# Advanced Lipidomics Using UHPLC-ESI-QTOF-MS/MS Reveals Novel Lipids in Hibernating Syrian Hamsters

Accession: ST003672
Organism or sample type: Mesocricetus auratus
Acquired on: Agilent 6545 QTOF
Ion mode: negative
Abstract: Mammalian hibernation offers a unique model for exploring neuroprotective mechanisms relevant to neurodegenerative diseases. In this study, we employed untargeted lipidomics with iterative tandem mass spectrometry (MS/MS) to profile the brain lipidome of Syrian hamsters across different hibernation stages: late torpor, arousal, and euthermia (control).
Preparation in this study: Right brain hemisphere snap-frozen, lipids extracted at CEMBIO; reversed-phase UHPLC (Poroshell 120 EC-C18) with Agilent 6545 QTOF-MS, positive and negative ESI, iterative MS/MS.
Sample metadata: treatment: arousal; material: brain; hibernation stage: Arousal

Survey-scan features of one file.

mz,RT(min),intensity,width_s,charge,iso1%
846.507,9.21,9.6e2,12,-,-
761.531,9.21,9.4e2,11,-,-
695.545,9.21,8.2e2,14,-,-
730.289,9.21,8.0e2,9,-,-
172.956,9.22,8.6e2,30,-,-
942.546,9.22,7.8e2,23,-,-
760.527,9.24,1.6e3,12,-,-
812.603,9.25,3.1e3,7,1,53
840.577,9.25,2.4e3,11,1,54
811.605,9.26,8.5e2,7,-,-
1508.102,9.26,8.3e2,8,1,107
974.609,9.27,4.2e3,8,1,54
762.564,9.27,3.6e3,8,1,48
1056.612,9.27,1.5e3,7,1,61
795.614,9.27,8.5e2,7,-,-
399.269,9.29,2.2e3,331,1,18
810.526,9.29,2.2e3,12,1,54
790.589,9.29,1.7e3,4,-,-
726.588,9.30,5.4e3,8,1,41
154.947,9.30,1.2e3,23,-,-
854.726,9.32,1.1e3,11,-,-
895.617,9.32,8.7e2,14,-,-
841.714,9.32,8.6e2,10,-,-
647.538,9.33,3.6e3,12,-,-
878.546,9.34,1.0e3,17,-,-
694.470,9.34,8.2e2,6,-,-
582.526,9.35,1.5e3,9,1,43
590.512,9.36,1.2e3,8,-,-
840.710,9.36,1.2e3,11,-,-
745.557,9.36,8.7e2,13,-,-
644.444,9.36,8.3e2,10,1,42
985.571,9.36,7.2e2,3,-,-
383.174,9.36,7.0e2,58,-,-
608.524,9.37,2.5e3,9,1,46
846.790,9.37,1.3e3,9,-,-
1660.169,9.38,2.6e3,11,1,107
843.589,9.38,1.6e3,17,-,-
646.552,9.38,1.2e3,7,-,-
822.570,9.39,1.4e3,17,-,-
916.569,9.39,1.3e3,16,-,-
690.506,9.39,1.0e3,10,-,-
798.580,9.39,8.8e2,13,1,50
673.495,9.39,8.8e2,12,1,38
740.522,9.39,8.5e2,11,-,-
774.543,9.41,3.8e3,11,1,57
744.553,9.41,1.6e3,15,-,-
794.547,9.42,2.9e3,17,1,45
755.483,9.42,2.6e3,18,-,-
876.549,9.42,1.9e3,18,-,-
924.588,9.42,8.3e2,18,-,-
858.548,9.43,1.4e3,16,-,-
846.592,9.43,8.8e2,12,-,-
621.473,9.44,4.5e3,22,-,-
796.545,9.44,1.4e3,17,1,40
998.573,9.44,8.9e2,17,1,61
984.602,9.45,3.3e3,17,-,-
903.595,9.45,2.1e3,17,-,-
882.546,9.45,9.4e2,18,-,-
512.352,9.47,1.2e3,195,-,-
723.518,9.47,1.1e3,12,-,-
904.575,9.47,7.3e2,16,-,-
922.575,9.47,2.0e3,19,-,-
756.487,9.47,1.3e3,18,-,-
925.591,9.47,9.4e2,19,-,-
726.533,9.47,8.0e2,22,-,-
917.574,9.47,7.1e2,16,-,-
1146.602,9.48,2.1e3,20,-,-
859.550,9.48,7.0e2,18,-,-
859.468,9.49,2.2e3,20,1,52
848.541,9.49,1.3e3,11,-,-
837.486,9.49,1.2e3,18,1,50
1004.577,9.49,1.2e3,20,1,56
941.471,9.49,1.1e3,12,1,56
918.620,9.49,9.6e2,10,-,-
985.599,9.49,8.7e2,18,-,-
751.546,9.50,1.7e3,11,-,-
923.579,9.51,1.2e3,19,-,-
958.551,9.51,7.9e2,18,1,51
1147.605,9.52,1.2e3,20,-,-
1188.589,9.52,7.8e2,10,1,44
1090.593,9.52,7.5e2,17,-,-
849.544,9.52,7.2e2,10,1,43
806.530,9.53,8.7e2,10,1,52
1550.114,9.55,9.9e2,7,-,-
128.035,9.55,7.0e2,13,-,-
760.527,9.57,2.8e3,9,1,46
1551.117,9.57,9.8e2,7,-,-
294.179,9.59,9.3e2,16,-,-
815.562,9.60,1.5e3,39,-,-
666.296,9.60,1.4e3,10,-,-
970.532,9.60,7.1e2,11,-,-
1037.551,9.61,1.6e3,10,-,-
894.524,9.61,9.2e2,10,1,59
897.539,9.61,8.3e2,10,-,-
955.547,9.62,4.4e3,9,-,-
899.539,9.62,1.3e3,9,-,-
744.598,9.63,2.3e3,9,1,48
912.532,9.63,1.0e3,11,1,54
848.496,9.63,9.9e2,9,1,57
584.294,9.63,9.8e2,10,-,-
1582.082,9.63,8.2e2,7,-,-
814.559,9.64,3.1e3,36,-,-
1036.547,9.64,2.9e3,10,-,-
960.604,9.64,1.8e3,9,1,51
881.608,9.64,1.8e3,8,-,-
875.524,9.64,1.7e3,7,-,-
1118.549,9.64,1.4e3,11,1,68
644.315,9.64,1.0e3,10,1,39
780.575,9.64,9.8e2,9,-,-
888.520,9.64,8.8e2,13,1,55
898.536,9.65,2.3e3,9,-,-
804.619,9.65,8.8e2,9,1,46
994.536,9.65,7.4e2,12,-,-
807.594,9.66,1.1e3,8,1,42
726.317,9.66,9.2e2,10,1,46
748.298,9.66,8.2e2,9,-,-
236.103,9.66,7.4e2,9,-,-
291.199,9.67,3.7e3,23,-,-
736.527,9.67,1.5e3,11,-,-
928.614,9.68,1.3e3,15,-,-
781.497,9.68,7.7e2,30,1,52
986.620,9.69,3.8e3,9,1,59
956.552,9.69,1.8e3,14,-,-
523.452,9.69,1.6e3,7,1,40
1068.623,9.69,9.8e2,11,1,64
948.588,9.69,7.6e2,13,-,-
1008.610,9.70,3.5e3,16,1,62
1038.556,9.70,8.0e2,12,1,58
1172.613,9.70,7.7e2,16,1,63
598.540,9.71,3.6e3,9,1,49
927.612,9.72,4.1e3,14,-,-
880.528,9.72,1.7e3,12,-,-
962.531,9.72,7.7e2,13,-,-
221.153,9.72,7.6e2,23,-,-
601.513,9.72,7.3e2,9,-,-
793.554,9.73,5.3e3,16,-,-
1090.612,9.73,1.7e3,14,1,67
605.477,9.75,5.3e3,11,1,42
798.525,9.75,3.8e3,11,1,48
881.532,9.75,9.1e2,11,-,-
255.197,9.77,7.4e2,4,-,-
824.521,9.77,7.0e2,6,-,-
1032.612,9.78,3.9e3,11,1,57
816.555,9.78,3.8e3,10,1,52
871.610,9.78,1.5e3,13,-,-
951.612,9.79,4.9e3,10,1,35
151.995,9.80,3.0e3,101,-,-
1114.614,9.80,1.7e3,9,1,63
805.498,9.81,7.6e2,11,1,67
909.485,9.82,9.5e2,10,-,-
1196.616,9.82,8.3e2,10,1,69
102.974,9.84,8.5e2,5,-,-
830.530,9.87,8.8e2,11,1,78
394.317,9.87,7.5e2,16,-,-
748.527,9.87,5.0e3,10,1,47
876.622,9.87,7.3e2,8,1,49
724.527,9.88,2.5e3,11,-,-
756.598,9.89,2.1e3,10,1,49
593.019,9.89,1.3e3,17,-,-
806.529,9.89,7.4e2,10,-,-
725.531,9.91,1.4e3,11,1,34
110.007,9.91,1.2e3,65,-,-
482.298,9.92,8.4e2,22,-,-
806.589,9.92,8.4e2,12,-,-
152.991,9.92,5.1e3,102,-,-
439.320,9.92,6.9e2,11,1,44
791.627,9.93,2.9e3,10,1,53
894.620,9.95,2.2e3,13,1,65
873.630,9.95,8.8e2,9,1,49
427.017,9.95,7.2e2,12,-,-
596.544,9.96,1.5e3,23,1,24
1070.549,9.96,1.3e3,12,-,-
516.301,9.96,6.9e2,18,-,-
976.613,9.97,8.4e2,20,-,-
595.541,9.99,3.4e3,25,-,-
724.302,9.99,1.0e3,14,-,-
800.496,9.99,6.9e2,15,-,-
145.050,10.00,9.1e2,17,-,-
518.297,10.00,8.2e2,18,-,-
846.523,10.00,7.4e2,10,1,52
582.279,10.02,9.7e2,14,1,46
395.313,10.02,2.5e3,43,-,-
988.547,10.02,2.5e3,12,-,-
642.299,10.02,8.8e2,11,-,-
186.113,10.02,7.9e2,18,-,-
907.548,10.04,2.6e3,13,1,41
827.520,10.04,1.0e3,13,-,-
806.305,10.04,9.0e2,10,-,-
1071.553,10.04,8.5e2,12,-,-
989.550,10.05,1.3e3,12,1,48
746.284,10.05,1.1e3,12,-,-
712.527,10.05,1.0e3,14,-,-
664.281,10.06,1.8e3,15,-,-
699.518,10.06,1.1e3,12,-,-
823.559,10.07,2.7e3,9,-,-
715.526,10.07,1.0e3,10,-,-
875.539,10.08,1.6e3,11,-,-
864.522,10.08,1.1e3,12,-,-
889.533,10.08,7.9e2,5,-,-
933.535,10.08,7.7e2,13,-,-
1510.083,10.08,7.6e2,7,1,75
277.183,10.09,5.0e3,16,-,-
1013.550,10.09,2.2e3,12,-,-
664.513,10.09,1.3e3,9,-,-
1534.079,10.09,1.2e3,8,-,-
852.525,10.09,9.5e2,12,-,-
775.610,10.09,7.1e2,19,-,-
611.544,10.10,5.5e3,8,1,24
410.279,10.10,2.4e3,80,-,-
736.527,10.10,2.3e3,10,1,55
644.314,10.10,1.2e3,13,1,47
956.539,10.10,1.2e3,13,-,-
870.523,10.10,1.0e3,11,1,52
1557.069,10.11,1.2e3,7,-,-
826.536,10.11,1.0e3,3,-,-
1038.543,10.11,9.0e2,15,1,62
1532.063,10.11,7.6e2,7,1,95
931.547,10.11,5.4e3,11,1,34
774.543,10.11,5.2e3,13,-,-
586.496,10.11,1.1e3,10,1,43
1535.085,10.11,1.1e3,7,-,-
912.498,10.11,9.3e2,13,1,53
748.299,10.11,8.7e2,16,-,-
874.537,10.12,2.9e3,13,-,-
824.498,10.12,1.4e3,8,1,51
584.293,10.12,1.4e3,12,-,-
636.537,10.12,1.0e3,9,-,-
886.495,10.12,7.6e2,13,-,-
865.525,10.12,7.1e2,12,-,-
613.515,10.13,2.7e3,10,1,37
1094.549,10.13,2.3e3,14,1,59
319.230,10.13,1.5e3,17,-,-
888.532,10.13,1.4e3,9,-,-
726.317,10.13,1.0e3,13,-,-
1556.064,10.13,9.7e2,7,-,-
873.538,10.13,8.9e2,13,-,-
970.535,10.13,8.7e2,12,-,-
1012.547,10.14,4.1e3,12,-,-
550.519,10.14,1.3e3,7,1,42
120.039,10.14,1.2e3,52,-,-
1014.549,10.14,1.0e3,14,-,-
946.533,10.14,1.0e3,13,-,-
808.320,10.14,9.5e2,11,-,-
666.296,10.15,1.8e3,13,-,-
851.526,10.15,1.7e3,13,-,-
775.546,10.16,2.8e3,14,-,-
306.217,10.16,7.2e2,15,-,-
1176.550,10.16,9.4e2,13,1,61
904.618,10.17,2.1e3,11,1,51
970.625,10.18,3.7e3,11,1,57
776.550,10.18,9.5e2,14,-,-
791.600,10.19,2.4e3,9,1,51
728.604,10.19,1.6e3,8,1,38
764.580,10.19,1.6e3,9,-,-
1052.628,10.19,1.1e3,10,1,65
790.631,10.19,8.9e2,12,-,-
468.281,10.20,3.4e3,37,-,-
814.619,10.20,2.1e3,7,1,48
856.546,10.20,9.6e2,15,1,70
396.315,10.20,7.8e2,26,-,-
636.551,10.21,8.7e2,5,-,-
751.546,10.21,3.0e3,16,1,34
832.546,10.21,1.5e3,14,-,-
765.583,10.22,8.0e2,9,-,-
788.624,10.23,5.2e3,10,1,52
842.596,10.23,1.0e3,9,-,-
482.297,10.23,9.4e2,20,-,-
914.547,10.23,8.3e2,14,-,-
803.627,10.24,9.7e2,9,-,-
870.622,10.25,1.4e3,14,1,53
850.575,10.26,1.0e3,3,-,-
113.023,10.26,8.5e2,4,-,-
625.560,10.26,8.8e2,16,1,44
833.549,10.27,9.4e2,12,-,-
793.557,10.28,2.6e3,11,-,-
282.953,10.28,8.4e2,8,-,-
695.545,10.30,1.5e3,35,-,-
794.560,10.31,9.8e2,10,-,-
624.556,10.31,2.3e3,17,-,-
762.543,10.32,7.3e2,9,1,50
792.554,10.34,5.3e3,12,-,-
875.558,10.35,8.0e2,10,-,-
806.590,10.36,1.4e3,11,1,57
149.978,10.36,2.0e3,59,-,-
776.578,10.36,9.5e2,11,-,-
696.548,10.36,9.2e2,23,-,-
471.001,10.38,7.3e2,26,-,-
352.998,10.39,1.0e3,40,-,-
427.017,10.40,1.0e3,38,-,-
429.013,10.41,1.4e3,37,-,-
306.995,10.41,8.8e2,30,-,-
265.007,10.41,8.4e2,35,-,-
782.614,10.41,8.5e2,10,1,67
286.184,10.41,6.9e2,20,-,-
228.938,10.43,1.7e3,34,-,-
305.022,10.44,2.4e3,62,-,-
156.942,10.44,1.2e3,69,-,-
170.968,10.46,7.1e2,44,-,-
116.972,10.47,1.2e3,30,-,-
997.012,10.49,1.5e3,140,-,-
808.629,10.49,1.2e3,11,-,-
492.970,10.50,7.2e2,23,-,-
200.892,10.50,6.9e2,37,-,-
347.010,10.51,2.9e3,62,-,-
962.620,10.51,1.8e3,11,-,-
439.320,10.51,1.1e3,25,-,-
410.407,10.51,1.1e3,29,-,-
789.571,10.51,4.3e3,10,1,43
124.966,10.51,1.0e3,24,-,-
469.026,10.54,2.2e3,65,-,-
182.970,10.54,1.3e3,27,-,-
168.835,10.54,1.2e3,26,-,-
180.939,10.54,9.5e2,26,-,-
172.997,10.55,1.1e3,40,-,-
800.624,10.55,8.0e2,12,1,67
715.972,10.56,1.5e3,100,-,-
282.954,10.56,7.1e2,31,-,-
593.019,10.56,2.0e3,43,-,-
988.634,10.56,9.2e2,10,1,65
963.624,10.57,1.0e3,10,1,51
511.016,10.58,2.4e3,61,-,-
146.967,10.58,1.6e3,32,-,-
143.991,10.59,1.5e3,35,-,-
170.832,10.59,1.4e3,33,-,-
941.003,10.60,4.5e3,117,1,21
409.404,10.60,2.8e3,38,-,-
172.829,10.60,1.1e3,29,-,-
147.004,10.61,1.9e3,58,-,-
169.985,10.61,8.2e2,8,-,-
468.281,10.62,1.9e3,3,-,-
183.004,10.62,1.1e3,37,-,-
178.944,10.63,9.5e2,39,-,-
551.017,10.63,8.7e2,7,-,-
176.948,10.64,1.2e3,59,-,-
675.021,10.64,1.1e3,42,-,-
1039.924,10.64,7.2e2,47,-,-
160.934,10.65,8.6e2,29,-,-
188.961,10.65,8.2e2,21,-,-
1006.008,10.66,1.3e3,50,-,-
636.556,10.66,3.3e3,12,1,46
639.531,10.66,1.0e3,12,1,60
102.965,10.67,1.4e3,79,-,-
441.032,10.67,8.5e2,18,-,-
832.606,10.68,4.2e3,14,-,-
802.595,10.68,1.5e3,11,-,-
168.971,10.71,4.5e3,77,1,12
914.610,10.71,1.3e3,14,1,65
752.550,10.71,3.4e3,11,1,23
833.549,10.72,2.8e3,12,-,-
833.609,10.72,2.1e3,15,1,35
345.014,10.72,1.1e3,36,-,-
914.549,10.73,2.3e3,12,1,57
1078.555,10.73,7.7e2,11,1,62
622.270,10.73,7.3e2,10,1,57
891.596,10.73,7.2e2,15,-,-
778.594,10.74,1.4e3,12,1,46
832.546,10.75,5.3e3,12,-,-
996.552,10.76,1.2e3,13,1,69
674.512,10.76,1.1e3,9,1,46
834.546,10.77,9.8e2,11,-,-
791.544,10.77,7.9e2,17,-,-
815.588,10.81,4.2e3,14,-,-
1102.554,10.81,1.2e3,10,-,-
119.923,10.83,1.9e3,68,-,-
818.566,10.83,1.1e3,14,-,-
816.591,10.84,2.1e3,16,1,33
650.301,10.84,1.1e3,12,-,-
102.974,10.84,8.7e2,49,-,-
938.549,10.85,4.1e3,12,1,51
1020.552,10.85,1.9e3,11,1,58
568.298,10.85,7.3e2,10,-,-
882.542,10.86,1.2e3,10,-,-
499.451,10.86,1.1e3,8,1,32
1103.558,10.86,8.0e2,9,-,-
517.297,10.87,1.4e3,29,-,-
732.304,10.87,8.3e2,10,-,-
628.320,10.87,8.1e2,12,-,-
896.537,10.88,7.1e2,9,-,-
919.636,10.91,1.3e3,10,1,48
472.336,10.91,7.1e2,28,-,-
167.975,10.91,1.7e3,70,-,-
974.620,10.92,7.2e2,13,-,-
894.622,10.94,3.1e3,13,1,41
918.633,10.94,2.2e3,11,-,-
871.625,10.94,7.8e2,17,1,49
158.938,10.96,1.4e3,4,-,-
149.009,10.99,2.9e3,11,-,-
828.611,10.99,1.6e3,14,-,-
315.076,10.99,1.2e3,11,-,-
1190.279,11.00,4.7e3,10,1,108
1163.259,11.00,1.4e3,9,-,-
1165.259,11.01,2.0e3,9,1,80
1164.260,11.01,1.7e3,10,-,-
834.521,11.01,9.6e2,11,-,-
883.552,11.01,8.6e2,19,-,-
298.047,11.02,1.0e3,7,-,-
884.557,11.03,1.5e3,11,-,-
801.562,11.03,1.1e3,10,-,-
966.559,11.03,8.1e2,13,1,50
297.046,11.04,2.5e3,12,-,-
